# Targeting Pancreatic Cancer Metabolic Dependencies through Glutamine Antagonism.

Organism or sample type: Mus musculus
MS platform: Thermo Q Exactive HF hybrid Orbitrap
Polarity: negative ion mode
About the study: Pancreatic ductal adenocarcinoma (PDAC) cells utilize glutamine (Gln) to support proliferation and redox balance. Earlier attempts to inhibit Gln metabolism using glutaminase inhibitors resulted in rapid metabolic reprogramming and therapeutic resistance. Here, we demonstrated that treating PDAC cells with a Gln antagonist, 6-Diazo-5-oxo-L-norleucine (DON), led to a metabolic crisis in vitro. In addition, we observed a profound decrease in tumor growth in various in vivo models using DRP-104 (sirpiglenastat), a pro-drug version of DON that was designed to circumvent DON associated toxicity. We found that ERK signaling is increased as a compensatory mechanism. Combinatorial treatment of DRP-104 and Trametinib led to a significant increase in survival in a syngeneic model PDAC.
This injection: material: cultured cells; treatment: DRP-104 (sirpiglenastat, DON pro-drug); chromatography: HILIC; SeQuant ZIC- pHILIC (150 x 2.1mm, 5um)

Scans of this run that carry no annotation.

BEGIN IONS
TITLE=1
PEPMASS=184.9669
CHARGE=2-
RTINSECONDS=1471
76.0457 195
78.0106 357
78.0167 311
78.0220 921
78.0286 337
78.0332 697
78.0370 313
78.0421 593
78.0505 648
78.0557 247
95.7117 277
110.4159 200
110.4258 214
121.8788 310
121.8897 329
121.8997 801
121.9128 390
121.9217 999
121.9389 880
121.9495 672
121.9658 321
128.7910 205
END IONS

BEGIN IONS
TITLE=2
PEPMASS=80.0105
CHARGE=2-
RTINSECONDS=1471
51.5515 197
54.6002 159
56.2173 178
66.1050 175
71.6295 156
77.9939 197
77.9988 214
78.0042 284
78.0091 361
78.0140 410
78.0188 968
78.0298 749
78.0373 379
78.0429 999
78.0501 441
78.0547 290
83.4989 157
91.3394 176
94.9323 164
95.4082 230
END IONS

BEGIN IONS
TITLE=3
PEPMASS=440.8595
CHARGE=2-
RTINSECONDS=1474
56.9947 269
59.9842 57
78.0089 21
78.0174 34
78.0319 39
78.0433 51
78.0545 22
121.8777 21
121.9050 43
121.9216 53
121.9449 61
162.9596 20
188.9388 360
206.9494 76
294.9039 185
312.9150 41
400.8681 999
440.8609 364
END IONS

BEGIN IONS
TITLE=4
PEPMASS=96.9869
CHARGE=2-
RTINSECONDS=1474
52.7763 41
56.9947 999
58.3669 41
68.2864 42
77.9965 47
78.0044 68
78.0106 77
78.0192 235
78.0238 64
78.0282 109
78.0329 96
78.0376 204
78.0446 81
78.0494 147
78.0554 82
78.0602 49
78.9579 160
78.9659 137
110.5765 105
110.5861 56
END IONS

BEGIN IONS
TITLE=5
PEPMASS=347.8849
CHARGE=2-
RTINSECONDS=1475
56.9948 302
59.9842 136
78.0187 121
78.0242 85
78.0294 81
78.0347 109
78.0431 207
78.0552 92
110.3094 77
121.9016 215
121.9216 224
121.9469 217
162.9591 77
188.9388 999
206.9500 205
211.2394 196
294.9034 634
312.9144 178
347.8864 220
357.4131 87
400.8686 565
487.7019 125
END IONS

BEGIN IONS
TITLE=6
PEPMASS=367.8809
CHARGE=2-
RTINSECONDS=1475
56.9947 310
59.9843 115
78.0169 128
78.0291 155
78.0447 151
78.0538 85
110.1531 74
121.9028 169
121.9268 193
121.9455 210
188.9389 999
206.9495 222
210.1055 243
228.9319 105
294.9034 529
312.9140 133
334.8964 412
347.8863 240
367.8821 150
400.8681 600
487.6451 75
487.7184 79
END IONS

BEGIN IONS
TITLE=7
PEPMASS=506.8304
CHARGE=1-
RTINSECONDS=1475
56.9946 364
78.0080 69
78.0185 114
78.0292 67
78.0347 76
78.0375 94
78.0423 131
78.0553 78
109.8911 72
121.8746 69
121.8954 64
121.9056 128
121.9245 228
121.9415 65
121.9518 97
188.9386 512
206.9500 106
210.0972 193
294.9035 86
400.8682 999
487.7170 76
506.8319 613
END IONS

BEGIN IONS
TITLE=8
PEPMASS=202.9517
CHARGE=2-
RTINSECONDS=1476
56.9948 189
78.0211 84
78.0292 75
78.0337 154
78.0396 85
78.0431 85
78.0493 75
78.0580 41
110.7799 37
110.7899 50
121.9043 114
121.9196 60
121.9287 226
121.9394 55
121.9472 106
121.9573 41
122.9667 156
140.9775 39
162.9593 999
188.9389 542
206.9506 77
216.0170 42
END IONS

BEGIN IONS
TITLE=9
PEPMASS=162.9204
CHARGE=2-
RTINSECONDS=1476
56.9947 919
59.9841 63
60.9920 59
78.0197 51
78.0332 36
78.0434 48
78.0534 21
96.9871 28
121.8980 48
121.9083 22
121.9230 82
121.9450 50
122.9666 999
140.9773 231
166.9566 173
184.9678 46
END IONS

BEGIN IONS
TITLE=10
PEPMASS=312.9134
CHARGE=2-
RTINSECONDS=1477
78.0051 241
78.0098 174
78.0144 326
78.0239 245
78.0296 465
78.0363 190
78.0413 479
78.0481 202
78.0523 178
110.3223 244
121.8728 194
121.8906 283
121.9012 390
121.9091 323
121.9186 792
121.9336 183
121.9433 550
121.9652 172
188.9388 386
209.6170 999
294.9029 531
301.4805 213
END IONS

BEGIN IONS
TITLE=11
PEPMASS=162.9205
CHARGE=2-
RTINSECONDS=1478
56.9947 836
59.9842 55
60.9919 53
78.0199 47
78.0309 52
78.0403 38
96.9870 30
121.8971 31
121.9202 62
121.9317 27
121.9496 29
122.9393 24
122.9666 999
122.9882 23
140.9773 234
166.9566 157
184.9679 52
END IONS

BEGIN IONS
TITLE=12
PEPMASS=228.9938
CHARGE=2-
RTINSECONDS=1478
56.9947 133
59.9841 88
162.9592 49
188.9388 999
206.9495 201
END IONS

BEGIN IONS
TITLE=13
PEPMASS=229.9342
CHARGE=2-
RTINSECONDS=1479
56.9947 138
59.9841 54
60.9875 57
78.0189 90
78.0279 65
78.0328 38
78.0398 100
78.0447 41
78.0519 41
110.5324 46
121.8914 36
121.9024 77
121.9200 134
121.9293 60
121.9433 110
121.9523 34
121.9664 37
188.9386 142
189.9423 999
206.9495 54
207.9528 188
229.9345 70
END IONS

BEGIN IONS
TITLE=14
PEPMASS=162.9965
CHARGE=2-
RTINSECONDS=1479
56.9947 899
59.9841 50
60.9920 65
78.0175 28
78.0418 29
96.9873 31
121.8948 25
121.9205 37
121.9422 32
122.9396 21
122.9665 999
122.9877 21
140.9772 221
166.9567 248
184.9673 89
END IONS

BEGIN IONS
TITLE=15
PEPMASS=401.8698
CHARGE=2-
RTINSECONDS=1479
56.9947 372
59.9842 104
78.0066 48
78.0172 128
78.0280 122
78.0368 137
78.0412 127
78.0497 54
121.8947 116
121.9156 97
121.9260 72
121.9330 126
121.9426 106
128.3934 51
188.9387 180
189.9425 109
210.8739 99
294.9041 234
295.9075 370
312.9153 57
313.9178 145
401.8717 999
END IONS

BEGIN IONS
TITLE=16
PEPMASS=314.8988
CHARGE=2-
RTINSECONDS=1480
56.9946 276
59.9841 122
78.0058 73
78.0199 143
78.0284 141
78.0400 195
78.0464 66
78.0513 99
121.8984 190
121.9163 159
121.9274 95
121.9389 159
121.9507 71
162.9595 69
188.9387 999
206.9495 232
211.6341 165
228.9316 380
294.9036 236
312.9135 71
400.8684 508
487.6826 114
END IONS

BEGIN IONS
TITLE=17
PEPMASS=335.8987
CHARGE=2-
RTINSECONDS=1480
56.9946 411
78.0063 77
78.0172 200
78.0284 152
78.0371 146
78.0421 108
78.0460 85
78.0508 83
110.5612 75
121.8729 78
121.8944 147
121.9049 72
121.9162 165
121.9329 185
121.9441 194
121.9599 84
188.9388 161
189.9423 204
294.9032 110
295.9069 999
313.9186 314
335.8997 998
END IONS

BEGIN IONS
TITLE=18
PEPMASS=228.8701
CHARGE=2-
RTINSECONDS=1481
56.9947 168
59.9841 115
162.9592 53
188.9388 999
206.9495 196
END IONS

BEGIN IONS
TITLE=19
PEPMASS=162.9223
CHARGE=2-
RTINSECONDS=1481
56.9947 902
59.9841 59
60.9920 54
78.0156 40
78.0287 49
78.0379 40
78.0434 21
96.9872 28
121.8979 49
121.9229 56
121.9424 46
122.9433 22
122.9666 999
140.9773 214
166.9567 154
184.9682 54
END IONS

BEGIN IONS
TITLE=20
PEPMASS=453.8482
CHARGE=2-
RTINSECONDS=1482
56.9948 278
59.9839 118
78.0023 104
78.0182 265
78.0279 247
78.0327 164
78.0405 310
78.0454 159
78.0525 111
110.5651 109
121.8989 327
121.9175 350
121.9274 173
121.9426 324
121.9518 139
188.9391 997
206.9489 211
211.2465 308
294.9043 330
400.8678 990
453.8501 999
487.6469 105
END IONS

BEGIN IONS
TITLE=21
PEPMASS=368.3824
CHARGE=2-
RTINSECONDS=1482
56.9947 458
78.0128 233
78.0173 494
78.0297 429
78.0391 554
110.2735 262
121.8986 575
121.9229 652
121.9418 624
188.9388 999
189.9419 294
211.4780 507
294.9049 440
295.9078 352
334.8967 373
335.8995 195
348.3905 280
357.2914 185
368.3826 276
400.8662 573
401.8723 523
487.7081 314
END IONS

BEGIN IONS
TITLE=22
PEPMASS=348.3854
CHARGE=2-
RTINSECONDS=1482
56.9945 252
78.0160 300
78.0214 228
78.0299 331
78.0348 168
78.0416 433
78.0530 167
110.0985 159
121.8918 148
121.9023 265
121.9191 478
121.9415 354
188.9389 999
189.9431 322
206.9493 194
209.8943 575
294.9029 401
295.9058 276
348.3878 234
400.8670 288
401.8706 459
487.6938 252
END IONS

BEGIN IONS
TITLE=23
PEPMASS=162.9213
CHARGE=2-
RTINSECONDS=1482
56.9947 868
59.9841 60
60.9920 68
78.0170 31
78.0299 46
78.0398 33
96.9869 30
121.9028 43
121.9167 29
121.9279 44
121.9470 47
122.9665 999
122.9926 22
140.9772 228
166.9566 155
184.9671 45
END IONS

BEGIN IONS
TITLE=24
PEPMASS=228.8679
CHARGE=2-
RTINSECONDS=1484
56.9947 155
59.9842 102
162.9593 57
188.8890 21
188.9389 999
206.9495 190
END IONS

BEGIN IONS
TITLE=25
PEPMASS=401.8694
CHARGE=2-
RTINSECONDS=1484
56.9947 352
59.9842 111
78.0087 39
78.0195 92
78.0318 76
78.0405 82
110.5953 42
121.8807 34
121.9035 91
121.9260 102
121.9430 87
188.9388 183
189.9428 102
190.9425 46
206.9488 45
213.6032 48
294.9040 236
295.9074 354
296.9070 42
312.9142 66
313.9182 92
401.8715 999
END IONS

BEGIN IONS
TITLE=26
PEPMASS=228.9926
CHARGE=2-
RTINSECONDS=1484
56.9947 157
59.9842 112
121.8990 22
121.9226 30
162.9592 58
188.9389 999
206.9495 205
END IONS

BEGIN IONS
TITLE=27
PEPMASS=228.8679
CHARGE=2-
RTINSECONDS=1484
56.9947 146
59.9841 102
162.9592 59
188.9388 999
188.9866 20
206.9495 198
END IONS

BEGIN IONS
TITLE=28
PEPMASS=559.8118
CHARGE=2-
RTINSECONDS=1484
56.9946 144
59.9841 67
78.0169 135
78.0228 76
78.0286 183
78.0349 111
78.0435 181
78.0522 102
95.4105 92
110.0729 81
121.8984 200
121.9229 295
121.9324 71
121.9499 119
121.9668 73
188.9388 999
206.9494 194
209.8240 341
294.9049 181
400.8690 322
487.7029 116
559.8163 297
END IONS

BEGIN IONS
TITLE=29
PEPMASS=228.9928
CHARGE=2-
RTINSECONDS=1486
56.9947 153
59.9842 98
78.0411 23
121.9007 23
121.9197 25
121.9428 22
162.9592 61
188.9389 999
206.9496 213
END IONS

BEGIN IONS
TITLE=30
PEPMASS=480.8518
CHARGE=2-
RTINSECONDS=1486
56.9948 208
78.0045 58
78.0174 163
78.0302 98
78.0349 54
78.0407 175
78.0509 63
110.4590 62
121.8933 126
121.9043 57
121.9199 210
121.9393 170
188.9388 540
206.9493 89
210.8941 58
210.9187 88
294.9050 106
312.9160 46
400.8685 999
480.8521 349
487.6913 90
506.8325 68
END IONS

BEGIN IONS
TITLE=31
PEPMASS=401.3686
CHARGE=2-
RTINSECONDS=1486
56.9947 805
59.9842 337
78.0155 195
78.0207 297
78.0265 202
78.0318 349
78.0397 428
78.0528 187
110.2118 289
121.8997 525
121.9192 703
121.9300 249
121.9447 453
188.9389 999
189.9421 259
216.0312 200
294.9042 876
295.9072 541
312.9153 216
313.9169 199
357.0918 215
401.3702 617
END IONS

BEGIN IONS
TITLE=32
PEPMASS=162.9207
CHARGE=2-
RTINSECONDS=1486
56.9947 818
59.9842 32
60.9920 41
78.0185 51
78.0276 28
78.0392 50
78.0513 22
96.9872 27
121.8992 50
121.9169 42
121.9276 21
121.9402 50
122.9666 999
122.9890 33
140.9772 210
166.9566 160
184.9672 59
END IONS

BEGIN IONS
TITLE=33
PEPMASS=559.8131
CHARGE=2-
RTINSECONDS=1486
56.9946 163
59.9842 104
78.0069 122
78.0201 204
78.0326 93
78.0369 176
78.0434 140
78.0474 124
121.8776 92
121.9024 214
121.9167 171
121.9357 173
121.9476 125
121.9563 92
162.9593 98
188.9387 999
206.9491 204
209.8150 213
209.8406 152
294.9042 231
400.8686 376
559.8120 261
END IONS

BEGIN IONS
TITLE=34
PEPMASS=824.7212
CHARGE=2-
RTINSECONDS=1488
56.9947 58
59.9844 35
78.0084 27
78.0159 57
78.0287 69
78.0352 48
78.0391 54
78.0450 50
110.9118 32
121.8781 40
121.9034 52
121.9170 74
121.9292 60
121.9378 32
121.9482 62
162.9589 76
188.9388 999
206.9496 181
216.0265 29
294.9048 96
487.6851 48
824.7255 64
END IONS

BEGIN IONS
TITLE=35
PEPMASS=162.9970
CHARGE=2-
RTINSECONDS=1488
56.9947 902
59.9842 69
60.9921 55
78.0069 48
78.0121 38
78.0180 88
78.0293 67
78.0384 100
78.0464 42
78.0512 35
110.7209 47
121.8702 38
121.8910 59
121.9024 60
121.9134 67
121.9307 61
121.9394 109
121.9568 36
122.9666 999
140.9773 234
166.9567 158
184.9676 39
END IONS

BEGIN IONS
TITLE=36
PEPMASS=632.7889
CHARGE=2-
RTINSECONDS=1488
56.9948 130
78.0068 107
78.0177 309
78.0279 212
78.0327 107
78.0414 237
78.0493 80
78.0543 108
110.4540 103
121.8790 106
121.8982 288
121.9202 379
121.9282 81
121.9463 205
188.9388 999
206.9504 154
209.8376 393
294.9046 184
400.8675 139
487.6945 155
612.7991 101
632.7899 146
END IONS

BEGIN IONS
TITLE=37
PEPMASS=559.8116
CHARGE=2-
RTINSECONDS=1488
56.9947 182
59.9842 63
78.0170 183
78.0251 90
78.0310 86
78.0372 99
78.0424 58
78.0490 65
110.2577 86
121.8971 151
121.9156 176
121.9385 183
162.9593 65
188.9388 999
206.9497 174
213.5958 61
294.9027 204
357.2489 55
400.8678 302
487.6786 114
506.8340 58
559.8145 370
END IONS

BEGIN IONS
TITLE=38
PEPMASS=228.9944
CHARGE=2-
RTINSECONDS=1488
56.9947 155
59.9842 113
78.0401 22
121.8973 24
162.9593 52
188.8982 24
188.9388 999
206.9495 198
END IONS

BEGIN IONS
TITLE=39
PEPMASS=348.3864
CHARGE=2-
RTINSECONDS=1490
56.9946 376
59.9842 170
78.0087 134
78.0172 320
78.0312 256
78.0424 302
78.0533 155
121.8791 119
121.8953 284
121.9212 472
121.9432 365
121.9658 116
188.9390 999
189.9424 315
206.9498 198
210.9076 348
294.9041 553
295.9073 344
348.3883 247
400.8697 332
401.8718 421
487.6622 221
END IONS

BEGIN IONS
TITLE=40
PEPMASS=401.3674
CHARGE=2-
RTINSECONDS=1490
56.9947 885
59.9842 404
78.0171 341
78.0298 380
78.0382 287
78.0435 203
78.0527 157
110.5494 150
121.8941 222
121.9053 275
121.9171 383
121.9354 236
121.9462 388
188.9386 999
189.9429 359
206.9497 249
211.6432 325
294.9041 633
295.9078 576
312.9136 174
313.9134 174
401.3694 554
END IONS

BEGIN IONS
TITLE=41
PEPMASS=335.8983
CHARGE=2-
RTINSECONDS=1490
56.9947 484
59.9841 95
78.0072 57
78.0214 96
78.0303 168
78.0416 154
78.0462 67
78.0527 66
110.2826 70
110.2911 51
121.8973 159
121.9077 59
121.9255 163
121.9339 118
121.9479 107
188.9393 171
189.9422 235
210.2727 223
294.9039 95
295.9073 967
313.9184 267
335.8999 999
END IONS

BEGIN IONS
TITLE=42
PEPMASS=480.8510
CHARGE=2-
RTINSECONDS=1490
56.9947 191
78.0046 58
78.0166 152
78.0294 132
78.0391 152
78.0446 48
78.0543 57
110.1168 75
121.8953 162
121.9200 209
121.9393 118
121.9501 48
121.9685 51
188.9388 547
206.9501 81
213.6055 82
294.9040 93
400.8679 999
480.8539 340
487.6536 82
487.7355 50
506.8359 49
END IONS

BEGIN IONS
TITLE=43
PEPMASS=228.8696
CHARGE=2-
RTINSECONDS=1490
56.9947 133
59.9842 90
162.9593 58
188.8981 22
188.9389 999
206.9495 189
END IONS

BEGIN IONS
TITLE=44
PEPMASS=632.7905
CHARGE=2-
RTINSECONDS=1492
56.9948 117
59.9844 111
78.0057 117
78.0135 116
78.0192 353
78.0271 205
78.0380 283
78.0477 140
110.7487 111
121.8806 140
121.8961 361
121.9125 108
121.9234 373
121.9321 191
121.9448 319
121.9645 105
188.9388 999
206.9499 185
209.7525 577
294.9044 228
400.8677 151
632.7924 168
END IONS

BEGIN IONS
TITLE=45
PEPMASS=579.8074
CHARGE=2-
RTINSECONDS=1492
56.9946 220
59.9841 119
78.0198 138
78.0275 172
78.0382 184
78.0436 122
78.0536 89
110.3921 125
121.8954 248
121.9055 117
121.9206 320
121.9428 274
182.4818 92
188.9390 999
206.9488 179
211.6307 137
211.6554 91
294.9050 158
357.6617 82
400.8673 265
487.6583 141
579.8099 206
END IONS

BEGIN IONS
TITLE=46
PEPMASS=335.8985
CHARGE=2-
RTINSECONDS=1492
56.9947 407
59.9843 76
78.0068 62
78.0176 176
78.0273 115
78.0404 190
110.1594 67
110.1677 60
121.8749 63
121.8941 129
121.9046 66
121.9144 117
121.9256 90
121.9404 163
121.9650 56
188.9388 114
189.9424 192
213.6138 72
295.9073 999
313.9183 260
335.8999 883
356.9421 49
END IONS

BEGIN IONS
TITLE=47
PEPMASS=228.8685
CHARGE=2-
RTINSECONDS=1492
56.9947 157
59.9842 101
162.9592 59
188.8984 21
188.9388 999
206.9495 213
END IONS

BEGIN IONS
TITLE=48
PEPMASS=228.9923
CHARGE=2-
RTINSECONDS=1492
56.9947 164
59.9841 111
78.0428 24
121.8994 21
121.9193 22
121.9463 24
162.9592 52
188.9388 999
188.9871 20
206.9495 194
END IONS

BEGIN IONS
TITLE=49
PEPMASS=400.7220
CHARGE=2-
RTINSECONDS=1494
56.9947 637
59.9842 208
78.0078 24
78.0159 24
78.0213 31
78.0300 49
78.0412 59
78.0514 30
110.9337 20
121.8996 58
121.9163 34
121.9269 46
121.9380 21
121.9484 40
162.9591 42
188.9389 484
206.9496 118
211.6677 42
268.9230 23
294.9037 999
312.9143 231
356.9030 21
END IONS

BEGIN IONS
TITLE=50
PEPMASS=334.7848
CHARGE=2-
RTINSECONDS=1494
56.9947 350
59.9842 101
78.0172 40
78.0285 34
78.0424 26
121.9006 32
121.9223 43
121.9388 37
162.9596 27
188.9388 316
206.9490 68
212.2220 23
228.9315 35
268.9241 21
294.9037 999
312.9144 240
END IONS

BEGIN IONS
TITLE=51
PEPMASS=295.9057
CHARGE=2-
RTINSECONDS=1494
56.9946 450
59.9842 216
78.0065 152
78.0142 122
78.0197 311
78.0268 247
78.0430 270
78.0533 154
110.4835 178
121.8763 162
121.8916 120
121.9019 309
121.9161 330
121.9281 275
121.9376 123
121.9474 296
188.9388 984
189.9426 999
206.9500 215
207.9526 192
295.9075 669
313.9178 183
END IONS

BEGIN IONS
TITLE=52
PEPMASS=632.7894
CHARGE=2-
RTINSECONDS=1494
56.9946 139
78.0100 119
78.0176 333
78.0230 127
78.0302 380
78.0414 382
78.0509 157
110.2726 153
110.2803 145
121.8946 195
121.9057 233
121.9196 436
121.9394 267
121.9502 155
182.2929 108
188.9389 999
206.9493 305
294.9015 172
301.4817 206
357.2782 132
400.8669 129
487.6936 231
END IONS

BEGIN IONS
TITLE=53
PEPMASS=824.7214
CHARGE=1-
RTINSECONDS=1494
56.9946 48
59.9842 33
78.0187 118
78.0281 76
78.0340 52
78.0399 87
78.0455 34
78.0519 33
109.9634 35
121.8959 83
121.9068 41
121.9149 45
121.9251 133
121.9375 34
121.9478 79
162.9596 63
188.9389 999
206.9494 169
294.9053 99
356.2895 42
487.7095 40
824.7234 89
END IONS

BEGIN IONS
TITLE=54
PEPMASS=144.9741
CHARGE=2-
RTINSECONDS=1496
56.9947 891
60.9917 148
74.1314 143
78.0051 163
78.0098 144
78.0162 437
78.0218 173
78.0286 617
78.0380 382
78.0438 448
78.0532 303
101.3250 148
110.7232 198
110.7308 212
110.7394 205
114.0086 145
121.8742 269
121.8970 596
121.9217 999
121.9392 523
121.9502 280
121.9686 221
END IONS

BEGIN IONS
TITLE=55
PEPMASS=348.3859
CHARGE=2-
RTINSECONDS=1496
56.9946 352
59.9841 232
78.0171 163
78.0224 228
78.0315 452
78.0375 151
78.0422 423
78.0490 163
110.4530 235
121.8993 390
121.9091 160
121.9272 547
121.9495 337
188.9386 999
189.9424 358
206.9495 265
294.9033 561
295.9081 384
348.3877 242
400.8678 328
401.8715 440
487.6793 288
END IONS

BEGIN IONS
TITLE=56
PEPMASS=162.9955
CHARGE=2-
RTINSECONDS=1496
56.9947 829
59.9842 67
60.9920 62
78.0058 33
78.0179 90
78.0305 67
78.0343 53
78.0402 85
78.0492 37
96.9876 32
110.3312 24
110.3385 34
121.8946 72
121.9206 112
121.9378 79
121.9563 33
122.9665 999
122.9935 24
140.9774 211
166.9566 145
182.3833 25
184.9679 53
END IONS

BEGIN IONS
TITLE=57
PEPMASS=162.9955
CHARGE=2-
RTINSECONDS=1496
56.9947 886
59.9842 60
60.9919 51
77.9971 20
78.0078 24
78.0190 93
78.0304 67
78.0357 44
78.0443 55
78.0525 33
96.9868 39
110.2711 26
110.2796 30
121.8782 27
121.9004 92
121.9216 113
121.9318 37
121.9489 63
122.9666 999
140.9772 233
166.9566 191
184.9675 45
END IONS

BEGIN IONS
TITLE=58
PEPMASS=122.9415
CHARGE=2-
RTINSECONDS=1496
56.9947 833
59.2588 52
59.9842 999
68.1510 48
68.2193 46
69.6209 48
70.8074 47
78.0069 65
78.0203 283
78.0295 188
78.0349 89
78.0414 230
78.0531 109
78.0772 62
83.5084 54
95.4246 93
110.0826 92
110.0903 106
110.1206 48
110.3241 60
128.3994 66
128.4085 88
END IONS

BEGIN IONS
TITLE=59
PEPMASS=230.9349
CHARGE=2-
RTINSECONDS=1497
56.9947 171
59.9843 51
61.9885 61
78.0179 177
78.0297 199
78.0338 66
78.0423 171
110.6799 64
121.8756 53
121.8944 136
121.9151 126
121.9260 140
121.9408 194
162.9591 64
182.9679 50
188.9388 271
190.9430 999
206.9500 109
208.9550 179
209.7406 174
209.7656 111
230.9357 104
END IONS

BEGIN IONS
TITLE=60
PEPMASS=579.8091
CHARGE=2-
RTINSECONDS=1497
78.0079 181
78.0183 578
78.0275 275
78.0327 183
78.0354 148
78.0397 470
78.0521 139
110.3603 238
110.3685 147
121.8747 147
121.9031 418
121.9215 800
121.9457 562
182.4368 175
188.9389 999
210.0046 889
294.9057 206
400.8702 156
487.6553 267
579.8117 422
664.9070 157
993.2667 163
END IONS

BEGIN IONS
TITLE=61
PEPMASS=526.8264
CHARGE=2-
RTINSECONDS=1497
78.0096 251
78.0176 414
78.0228 308
78.0313 360
78.0352 372
78.0415 401
78.0461 253
78.0514 343
110.1715 225
121.8830 233
121.8984 539
121.9091 364
121.9251 525
121.9328 451
121.9458 443
121.9644 221
182.1111 247
188.9394 999
210.4562 417
210.4803 291
400.8680 257
526.8303 360
END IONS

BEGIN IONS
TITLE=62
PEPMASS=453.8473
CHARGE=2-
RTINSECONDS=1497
56.9948 320
59.9840 100
78.0150 122
78.0206 168
78.0261 126
78.0321 192
78.0408 282
78.0534 122
110.0722 102
121.8933 168
121.9041 182
121.9148 205
121.9263 239
121.9432 297
162.9587 99
188.9389 999
206.9499 169
294.9035 230
301.5325 154
400.8680 610
453.8501 807
487.6368 108
END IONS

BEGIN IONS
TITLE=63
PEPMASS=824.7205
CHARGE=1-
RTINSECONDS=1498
56.9945 55
78.0056 46
78.0185 118
78.0260 49
78.0312 136
78.0413 123
78.0517 40
109.8628 37
109.8707 38
121.8935 48
121.9046 83
121.9185 128
121.9385 70
121.9496 78
128.1502 42
162.9592 76
188.9389 999
206.9492 264
294.9031 96
355.9815 52
487.7279 41
824.7217 94
END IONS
